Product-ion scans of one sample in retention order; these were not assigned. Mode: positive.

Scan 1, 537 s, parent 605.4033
strong (>30%): 605.3978
medium (5-30%): 115.1103 117.0888 161.0604 173.1530 179.0684 231.1933 233.1733 243.1769 270.2207 289.2370 291.2159 347.2802 365.1319 602.4402
weak (<5%): 133.0636 175.1310 185.1326 189.0505 203.1649 214.1536 225.0800 269.7155 272.1933 327.7575 477.3088 597.9429 603.4177

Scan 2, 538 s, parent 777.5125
strong (>30%): 777.5132
medium (5-30%): 173.1526 214.1561 233.1684 243.1770 298.7407 337.3028 365.1346 401.2193 772.0690
weak (<5%): 97.0663 115.1111 231.1966 269.7199 299.2391 321.1423 321.1743 330.7363 337.1096 356.7835 357.2774 402.2211 423.8337 441.2126 486.3335 495.2525 654.5153 774.5112

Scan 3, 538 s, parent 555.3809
strong (>30%): 177.0901 178.0924
medium (5-30%): 100.0863 105.0331 106.0368 121.0955 122.0710 123.0439 175.0105 209.1119 245.9379 246.1281 261.0959 279.2298 293.2245 315.1635 356.0684 367.2291 372.1028 373.0929 475.0095 479.2828 512.4106 517.1152 537.9966 538.4948 539.4271
weak (<5%): 383.2688

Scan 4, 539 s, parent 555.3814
strong (>30%): 105.0321 177.0900
medium (5-30%): 100.0863 102.0831 106.0353 112.0850 123.0440 141.1178 173.0958 178.0919 179.0950 198.9965 227.1307 227.1996 246.1155 248.9369 267.2743 275.0660 283.2573 342.6871 372.1065 416.2304 418.2854 524.4127 527.7850 528.9915 549.4983 553.2142

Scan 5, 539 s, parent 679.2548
strong (>30%): 337.1012 365.1340 383.1386 663.4514
medium (5-30%): 251.0484 261.1072 289.2298 327.0754 328.0856 338.1065 366.1377 384.1451 439.2015 440.2074 495.2596 496.2638 551.3273 664.4489 665.4626
weak (<5%): 175.1289 209.1147 283.2635 339.2399 377.2015 550.4180 591.4399 675.4751 677.5028

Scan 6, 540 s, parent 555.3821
strong (>30%): 177.0898
medium (5-30%): 105.0318 123.0422 141.1097 178.0943
weak (<5%): 101.0552 106.0377 141.0520 163.0728 207.1042 215.9634 216.9287 227.1936 235.1341 265.1787 274.9341 382.3389 402.3145 428.2655 467.3406 523.4412 528.9915 529.5037 553.3840 553.4667 555.3881

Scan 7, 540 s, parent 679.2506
strong (>30%): 337.1033 365.1341 663.4517
medium (5-30%): 261.1049 323.2844 327.0764 338.1073 345.1749 366.1371 367.1386 383.1409 384.1414 439.2024 440.2025 495.2623 497.2719 607.3845 664.4503 665.4556 677.4777
weak (<5%): 112.0873 214.1645 328.0829 339.1122 494.3569 663.5590 676.5070 677.4581

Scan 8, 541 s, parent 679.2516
strong (>30%): 337.1018 365.1337 366.1384 663.4509
medium (5-30%): 251.0464 252.0489 261.1130 283.2611 327.0759 328.0832 338.1057 383.1406 384.1393 495.2617 664.4524 677.5037
weak (<5%): 213.1126 250.1932 261.2083 261.7066 301.9009 323.2925 337.2070 367.1410 440.2092 465.0012 492.3295 665.4636

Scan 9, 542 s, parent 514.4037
strong (>30%): 175.0128 177.0898 255.1201
medium (5-30%): 96.0913 157.0016 161.0935 177.0243 177.0469 181.0504 193.0235 199.0568 220.1441 256.1232 315.1703 316.1725 324.2924 330.1879 347.2031 365.1367 367.2495 384.2307 445.9301 469.3396 470.3437 475.3432 477.1611 477.3144 514.3985

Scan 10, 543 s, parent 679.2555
strong (>30%): 337.1022 365.1347
medium (5-30%): 327.0783 338.1070 366.1368 383.1406 439.1980 440.2049 495.2668 663.4531 664.4565
weak (<5%): 165.0949 175.1328 186.0980 231.1924 269.7275 270.7079 292.2109 299.2435 339.1098 347.2994 367.1419 384.1431 411.3573 665.4396 676.3934 676.4709 677.4594

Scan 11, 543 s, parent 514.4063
strong (>30%): 175.0142 177.0893 199.0587 255.1217
medium (5-30%): 97.0631 105.0332 107.0495 109.0647 178.0942 181.0489 182.0531 183.0967 193.0285 256.1266 315.1660 316.1718 323.2947 329.1860 330.1817 367.2479 368.2510 377.1907 378.1958 385.2604 469.3396 495.3938 497.3800
weak (<5%): 206.1127

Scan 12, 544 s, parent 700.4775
strong (>30%): 700.4744
medium (5-30%): 103.0496 115.0770 173.0619 177.0882 178.0934 196.1101 212.1097 223.0623 228.1372 247.1543 256.1264 274.1437 275.1420 283.2642 309.2761 312.3322 323.1550 335.0640 343.1457 365.1351 377.1975 416.2068 430.2842 441.3062 594.3837 634.3733 698.5195

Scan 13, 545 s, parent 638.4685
strong (>30%): 627.4745 635.4865 635.9904 636.4908 638.4666
medium (5-30%): 115.1121 117.0899 141.1135 173.1536 181.0485 209.0833 231.1957 233.1733 251.1862 269.7225 291.2148 298.7379 337.1037 347.2742 349.2587 357.3040 370.2583 545.3635 625.4628 626.9741 627.9752 629.4532 631.4775

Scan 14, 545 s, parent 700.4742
strong (>30%): 700.4743
medium (5-30%): 147.0772 165.0541 171.1683 173.1195 178.0935 185.1289 201.1207 214.1531 219.1542 228.1353 229.0876 229.1174 240.1360 246.1459 256.1301 273.1867 283.2787 309.2829 319.1540 320.1459 337.1088 365.1345 369.3928 377.1942 472.2695 663.5085 697.5256

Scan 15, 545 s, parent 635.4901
strong (>30%): 635.4882
medium (5-30%): 115.1111 173.1517 626.9719 627.4750 627.9716 629.4538
weak (<5%): 116.1138 117.0918 141.1147 175.1308 231.1945 233.1723 241.2063 269.7230 289.2361 298.7403 311.2254 330.2324 337.1013 338.1051 347.2817 365.1291 371.2371 628.4782 629.9553 630.4752 633.4386

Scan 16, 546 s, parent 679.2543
strong (>30%): 337.1033 365.1351
medium (5-30%): 214.1531 283.2623 284.2637 313.2817 320.1468 327.0746 338.1073 345.1873 365.2243 366.1380 367.1358 450.2779 498.4036 663.4519 675.4634 677.4255 677.4832 677.5958
weak (<5%): 215.1580 219.0600 243.1740 321.2636 417.8061 512.4154 581.4838 664.4503

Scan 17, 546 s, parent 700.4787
strong (>30%): 700.4749
medium (5-30%): 112.0916 117.0906 145.0636 165.0822 173.1168 173.1618 198.1254 199.1257 215.1814 228.1397 229.1415 233.0749 246.1482 272.1998 283.2551 284.2086 309.2770 321.1567 337.1096 388.2845 397.3298 397.7658 445.1163 459.2983 543.4429 697.1610 698.5556

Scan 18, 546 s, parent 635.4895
strong (>30%): 635.4884
medium (5-30%): 173.1516 626.9746 627.4764
weak (<5%): 115.1122 117.0900 118.0938 175.1314 231.1934 232.1964 233.1756 269.7200 289.2344 298.7382 299.2399 311.2194 327.7579 337.1052 347.2867 357.2812 371.2467 388.2749 485.3476 627.9764 628.4835 629.4446 629.9490 633.4329

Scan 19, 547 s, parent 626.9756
strong (>30%): 173.1535 214.1723 243.1758 269.7200 298.7381 301.2120 327.7608 330.2328 341.2749 356.7828 385.8057 411.3638 412.3535 623.4381 624.4451 625.4517 626.9742
medium (5-30%): 101.0573 126.0971 175.1354 177.0983 231.1885 241.2001 272.2006 337.1089 347.2803 424.3250 623.1266

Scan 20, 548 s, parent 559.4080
strong (>30%): 559.4092
medium (5-30%): 105.0655 106.0377 119.0846 125.0945 139.1131 141.1087 177.0839 178.0979 179.1035 185.1129 191.0069 208.9365 209.1162 254.9707 269.2477 294.2058 301.2001 310.2730 338.1131 338.1497 365.1860 503.3957 521.4327 539.4374 540.4368 556.4175 557.4055

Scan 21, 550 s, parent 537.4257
strong (>30%): 243.0990 383.2545 397.2670 537.4272
medium (5-30%): 98.9881 105.0297 124.9978 127.1083 145.1216 171.1090 171.9886 177.0903 184.8936 208.9165 209.1091 261.1057 265.2146 275.9902 280.1210 282.1444 285.2922 296.1256 365.1385 384.2659 398.1584 449.9783 519.4510 535.4315

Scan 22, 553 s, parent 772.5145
strong (>30%): 105.0338 177.0901 377.1952 755.4800
medium (5-30%): 111.0437 115.0727 125.1278 137.1340 175.0105 236.1688 293.2177 316.0641 337.1033 375.2311 378.1945 379.1957 395.2026 417.1913 469.2769 497.1663 563.3941 615.3304 616.3310 617.3187 756.4915 757.4903 758.4908 769.5902

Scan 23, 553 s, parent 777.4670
strong (>30%): 777.4653
medium (5-30%): 105.0319 177.0905 221.0802 295.1521 337.0997 365.1357 375.1180 377.1960 378.1938 399.1805 417.1867 418.1975 472.9190 497.1517 635.4396 637.3124 774.5566
weak (<5%): 133.0969 233.1769 297.0842 327.1210 345.1154 366.1289 498.1435 638.3075 756.4897 775.5673

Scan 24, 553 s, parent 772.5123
strong (>30%): 105.0325 177.0899 377.1943 417.1931 755.4839 756.4905
medium (5-30%): 171.0375 183.1006 201.1093 221.0867 243.1708 322.9048 337.0995 341.1578 363.2245 365.1396 378.1992 399.1748 422.2390 497.1630 561.3433 616.3312 633.4453 769.5256 769.5667 769.6195 770.0827 770.6105

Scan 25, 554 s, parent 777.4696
strong (>30%): 777.4662
medium (5-30%): 105.0335 175.0094 177.0894 377.1983 378.1995 399.1724 401.2757 417.1894 497.1516 638.3124 756.4887 757.4826 775.5269
weak (<5%): 106.0358 267.1723 281.0435 295.1532 299.0638 299.2437 327.1250 342.1798 345.1319 379.1938 411.3697 418.1943 637.3224 774.5606

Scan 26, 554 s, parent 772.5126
strong (>30%): 177.0906 377.1942 378.1948 755.4810
medium (5-30%): 105.0320 109.0956 111.0428 123.0425 153.0311 178.0988 201.1198 239.1819 287.1894 307.0807 309.2712 317.1292 337.1074 349.2476 366.1444 375.1082 417.1816 441.1781 470.2943 635.4474 756.4883 757.5092 769.5545 770.6173

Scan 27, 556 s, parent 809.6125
strong (>30%): 283.2623 809.6171
medium (5-30%): 113.1339 117.0884 173.1506 174.1598 176.0696 177.0576 183.2213 192.9408 231.1879 233.1712 249.1631 280.2275 294.1855 311.2932 313.2043 325.0771 365.1298 387.2624 402.2112 762.7847 783.4980 787.6048 806.2539 806.5193 807.5274 807.6215

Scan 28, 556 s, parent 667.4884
strong (>30%): 664.5088 665.0089 665.5150 667.4864
medium (5-30%): 107.9648 117.0945 125.0568 157.1263 173.1517 233.1729 244.2013 269.7220 300.2281 301.2141 312.2375 325.1990 330.2269 365.1390 613.4722 633.0222 655.9934 656.4915 657.0093 658.4694 658.5707 658.9679 659.4721 663.9934

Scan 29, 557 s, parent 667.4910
strong (>30%): 664.5093 665.0107 665.5103 667.4849
medium (5-30%): 115.1096 173.1503 233.1683 298.7461 325.2231 429.2787 495.3988 496.2665 505.3293 543.3873 655.9925 656.4912 656.9928 658.4565 663.4810
weak (<5%): 209.1235 278.1346 305.1779 327.7531 330.2371 365.1446 621.4191 655.5536 659.4658

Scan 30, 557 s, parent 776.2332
strong (>30%): 225.0414 266.9974 285.0085 297.0810 299.0589 355.0704 371.0995 372.1038 377.1945 417.1859 445.1191
medium (5-30%): 98.9845 105.0335 177.0907 223.0616 226.0436 281.0490 282.0546 378.1980 399.1747 418.1911 429.0886 503.0986 504.0988 506.1057 519.1338 756.4899 774.5515

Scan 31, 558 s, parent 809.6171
strong (>30%): 809.6141
medium (5-30%): 101.0933 109.1018 115.1100 117.0893 173.1532 174.1569 175.1353 177.0946 207.1387 233.1812 249.0908 251.1755 283.2620 301.2141 311.2195 327.2538 327.7639 362.8951 365.1302 366.1453 438.3429 463.3611 499.3495 635.4522 806.0462 806.1384 806.5087

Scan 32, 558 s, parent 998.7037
strong (>30%): 685.4635 998.6978
medium (5-30%): 133.0855 251.1913 277.2137 296.2301 301.1002 315.2307 317.2034 335.2160 336.2260 342.7720 375.2469 423.1956 447.2622 502.8519 505.2667 515.3358 576.3271 602.4473 686.4658 687.4389 688.5054 993.7639 994.7236 995.7631

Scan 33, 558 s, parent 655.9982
strong (>30%): 159.1389 173.1524 174.1562 231.1945 272.1971 283.2607 309.2710 327.7528 337.1026 338.1051 401.2266 652.4221 653.4193 654.3558 654.4446 655.9899
medium (5-30%): 115.1097 117.0903 139.0724 241.1136 265.1628 313.1339 313.1585 328.2595 330.2413 365.1292 425.3210 652.5069

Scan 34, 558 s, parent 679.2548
strong (>30%): 337.1038 365.1348 366.1386
medium (5-30%): 338.1067 367.1377
weak (<5%): 115.1090 117.0884 188.1355 241.1043 243.0965 252.8736 283.2648 298.7417 311.2230 324.3176 364.9013 410.3057 632.0370 645.4427 663.4655 668.5109 675.4814 676.5255 676.6033 677.4630 677.5178 677.6024 677.6559

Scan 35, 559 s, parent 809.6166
strong (>30%): 173.1542 809.6119
medium (5-30%): 101.0613 115.0718 115.1088 117.0879 156.1783 174.1542 175.1307 185.1289 233.1827 234.1709 255.1487 279.0938 283.2628 305.1140 330.7438 337.1040 365.1404 366.1420 499.3395 503.3560 538.4280 676.5336 777.5790 793.5696 807.5157 807.9268

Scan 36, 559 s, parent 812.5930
strong (>30%): 809.6191 810.1175 810.6159 812.5919
medium (5-30%): 101.0956 115.0733 115.1114 117.0897 173.1538 175.1299 231.1973 233.1702 269.7126 270.2275 279.1569 284.2577 289.2382 327.2442 337.1041 341.2680 343.1587 365.1339 415.2283 499.3366 801.0968 802.6854 809.0753 809.5289

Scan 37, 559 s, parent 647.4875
strong (>30%): 337.1023 647.4832
medium (5-30%): 107.0824 115.1111 117.0884 162.1324 175.1331 186.1230 187.1279 214.1502 215.1493 231.1939 233.0689 233.1779 266.8555 284.2657 289.2355 313.2715 319.2002 338.1037 366.1389 373.2353 388.2360 389.2708 484.3673 643.9437 645.4598 645.9380

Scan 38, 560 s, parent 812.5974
strong (>30%): 173.1548 809.6149 810.1152 810.6150 812.5945
medium (5-30%): 115.0750 115.1116 117.0915 137.1086 174.1518 175.1328 197.1166 201.1151 203.1324 231.1875 233.1751 298.7488 323.1106 327.2521 334.1696 337.1003 341.2692 365.1317 401.2218 489.3333 499.3341 808.6886 810.5398

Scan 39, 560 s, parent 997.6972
strong (>30%): 685.4667 997.6944
medium (5-30%): 95.0884 107.0475 117.0691 120.0892 135.1185 145.1044 153.1250 173.1562 177.0842 214.1474 259.2043 275.1994 312.2061 335.2174 336.2206 339.2624 351.2652 580.7269 645.4634 686.4667 687.4689 842.6510 992.7207 993.7489 994.7480 995.7440

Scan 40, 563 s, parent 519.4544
strong (>30%): 98.9832 105.0305 141.1628 177.0890 239.1398 379.2987
medium (5-30%): 106.0358 107.9647 163.0759 178.0922 184.9992 240.1398 251.0477 265.9599 277.9227 303.0648 307.2690 323.2953 337.3061 365.1322 377.1850 379.1933 389.7418 447.3676 500.3409 516.4921 517.3507 519.4511

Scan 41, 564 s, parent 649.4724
strong (>30%): 337.1024 649.4663
medium (5-30%): 112.0854 173.1532 231.1990 328.2646 338.1080 339.1036 546.8876 646.5120 647.4576 647.4875
weak (<5%): 107.9689 115.1091 117.0916 135.1161 159.1415 176.1435 194.8344 195.2064 214.1589 223.1100 233.1706 286.1359 445.8341 483.6939 499.8696 610.5558

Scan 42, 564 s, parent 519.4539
strong (>30%): 98.9845 105.0309 141.1639 177.0898 178.0907 239.1393 377.1928 379.2951
medium (5-30%): 106.0379 118.9720 123.9432 141.1301 142.1665 175.0213 191.0758 240.1469 248.1349 251.0410 323.2917 324.2964 355.2927 365.1329 380.3014 468.2918 477.3108 516.5193 517.3737 519.4525

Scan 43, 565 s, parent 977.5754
strong (>30%): 527.2297 977.5760
medium (5-30%): 105.0310 106.0358 175.0108 177.0922 181.0535 193.0265 229.1370 293.2113 327.7641 333.1745 375.1161 400.1766 495.2552 528.2297 599.2852 600.2902 601.2817 617.2897 618.3018 618.3869 667.4632 766.5732 835.5340 837.4200 961.7142 974.2354

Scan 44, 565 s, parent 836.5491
strong (>30%): 836.5549
medium (5-30%): 495.2908 509.3087 563.3549 709.4121 710.4178
weak (<5%): 111.0459 129.0502 261.0898 296.0027 305.1422 308.1863 309.2723 327.2568 341.2700 365.1361 383.1633 496.3053 504.3291 510.3207 564.3625 583.2681 669.4165 710.0978 711.4086 833.6097 834.0906 834.7034

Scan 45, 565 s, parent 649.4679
strong (>30%): 337.1046 649.4638
medium (5-30%): 102.0652 103.0558 105.0350 115.1113 117.0864 175.1429 186.1219 190.1207 195.1037 197.2395 214.0863 241.2002 244.1797 255.1393 257.1630 307.1506 327.7534 336.8827 337.8541 338.1073 365.1349 379.2491 388.2832 560.3317 562.3619 646.5161

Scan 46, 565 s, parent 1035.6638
strong (>30%): 1035.6571
medium (5-30%): 111.0459 244.8388 367.1458 389.2397 418.2494 485.3482 509.2992 556.6669 563.3459 583.9174 637.3239 695.4237 741.6887 893.6385 909.4961 910.5196 1031.6917 1031.7734 1032.3112 1033.5410 1033.7260
weak (<5%): 129.0517 495.2964 710.4532 763.4547 1032.6765 1033.7904

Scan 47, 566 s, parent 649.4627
strong (>30%): 337.1020 649.4645
medium (5-30%): 115.1112 231.1969 338.1090 339.1011 365.1352 379.2386 647.4777
weak (<5%): 121.1065 130.0639 171.1138 172.1477 183.1056 185.1289 214.1522 279.7884 309.1665 313.1621 321.1104 336.7183 340.2333 361.2328 377.2242 401.2748 439.3757 470.0269 524.4657

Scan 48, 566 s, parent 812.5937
strong (>30%): 809.6129 810.1185 810.6129 812.5942
medium (5-30%): 115.1118 116.1130 117.0915 173.1524 175.1311 185.1381 231.1960 283.2613 341.2642 362.1653 365.1345 366.1392 371.2474 445.3135 561.3923 562.3285 659.4453 801.1037 808.6237 808.6762
weak (<5%): 302.8346 344.1414 429.2885 503.3509

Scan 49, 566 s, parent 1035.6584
strong (>30%): 1035.6606
medium (5-30%): 101.0613 107.9689 129.0523 129.9936 496.3020 509.2976 511.3314 563.3353 601.4446 685.2854 695.4077 709.4142 909.5125 909.7990 910.5032 1004.7577 1030.6661 1031.6936 1032.4349 1032.7180
weak (<5%): 764.4642

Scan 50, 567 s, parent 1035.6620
strong (>30%): 1035.6603
medium (5-30%): 111.0437 116.9916 201.1113 223.1068 299.9387 305.2403 313.1761 327.2565 328.2549 495.2932 496.2997 549.3303 564.3406 696.4015 710.4521 763.4500 796.4897 814.0353 890.4193 909.5094 934.6547 1031.1891 1031.3104 1031.7130 1032.2736 1032.7866 1033.9426

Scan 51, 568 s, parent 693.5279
strong (>30%): 691.5082 693.5281
medium (5-30%): 95.0903 115.1093 117.0878 118.0931 173.1530 174.1569 207.1330 212.1851 233.1708 255.2291 281.1802 281.2402 323.2923 365.1338 379.9345 381.1079 381.2517 430.9197 579.3884 628.9022 685.0110 685.5170 689.2228 690.2753 690.5320 691.0219

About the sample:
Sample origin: Homo sapiens
Instrument: maXis
Study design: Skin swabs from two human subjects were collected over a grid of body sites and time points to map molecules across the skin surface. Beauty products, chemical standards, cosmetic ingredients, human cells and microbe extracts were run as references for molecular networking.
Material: skin swab
Study: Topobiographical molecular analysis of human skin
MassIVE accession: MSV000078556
